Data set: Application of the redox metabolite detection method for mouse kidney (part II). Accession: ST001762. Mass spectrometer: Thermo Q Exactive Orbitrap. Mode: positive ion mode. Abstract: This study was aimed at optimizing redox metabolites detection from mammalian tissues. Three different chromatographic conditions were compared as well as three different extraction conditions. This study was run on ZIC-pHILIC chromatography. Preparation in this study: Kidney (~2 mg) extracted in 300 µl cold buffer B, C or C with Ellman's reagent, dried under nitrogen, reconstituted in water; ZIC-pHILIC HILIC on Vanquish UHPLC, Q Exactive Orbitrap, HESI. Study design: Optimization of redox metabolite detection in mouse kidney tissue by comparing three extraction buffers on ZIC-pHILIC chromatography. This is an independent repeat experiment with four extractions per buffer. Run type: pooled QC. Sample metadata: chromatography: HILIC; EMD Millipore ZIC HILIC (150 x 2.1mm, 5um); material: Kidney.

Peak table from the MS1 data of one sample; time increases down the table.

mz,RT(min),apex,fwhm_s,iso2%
170.152,6.99,1.5e5,13,-
156.014,6.99,1.4e5,19,-
243.170,6.99,1.3e5,22,-
456.162,6.99,1.1e5,19,-
482.061,6.99,1.1e5,19,-
274.085,6.99,9.9e4,19,-
317.149,6.99,7.6e4,83,-
170.100,7.04,5.0e5,13,-
192.074,7.04,4.2e5,19,-
96.068,7.04,2.0e5,21,-
81.045,7.04,1.3e5,21,-
395.097,7.07,6.9e5,15,39
481.058,7.07,6.8e5,19,-
125.071,7.07,3.2e5,107,-
462.146,7.07,1.7e5,95,-
109.076,7.07,1.7e5,19,-
118.091,7.07,1.4e5,28,-
222.043,7.07,1.3e5,33,-
352.171,7.07,1.2e5,15,-
222.145,7.07,1.1e5,16,-
196.097,7.07,8.7e4,16,-
223.049,7.07,8.0e4,18,-
103.039,7.07,7.0e4,10,-
503.040,7.07,6.7e4,13,-
171.090,7.09,1.1e6,21,-
267.038,7.09,6.6e5,21,-
391.284,7.09,3.3e5,101,-
217.118,7.09,2.9e5,39,-
269.034,7.09,2.7e5,21,-
200.164,7.09,1.8e5,104,-
126.102,7.09,1.6e5,22,-
77.091,7.09,1.5e5,19,-
160.133,7.09,1.4e5,25,-
250.038,7.09,1.3e5,22,-
318.154,7.09,1.2e5,24,-
398.203,7.09,1.1e5,16,-
240.142,7.09,9.8e4,89,-
452.176,7.09,9.8e4,16,-
733.255,7.09,9.2e4,19,-
463.147,7.09,8.5e4,42,-
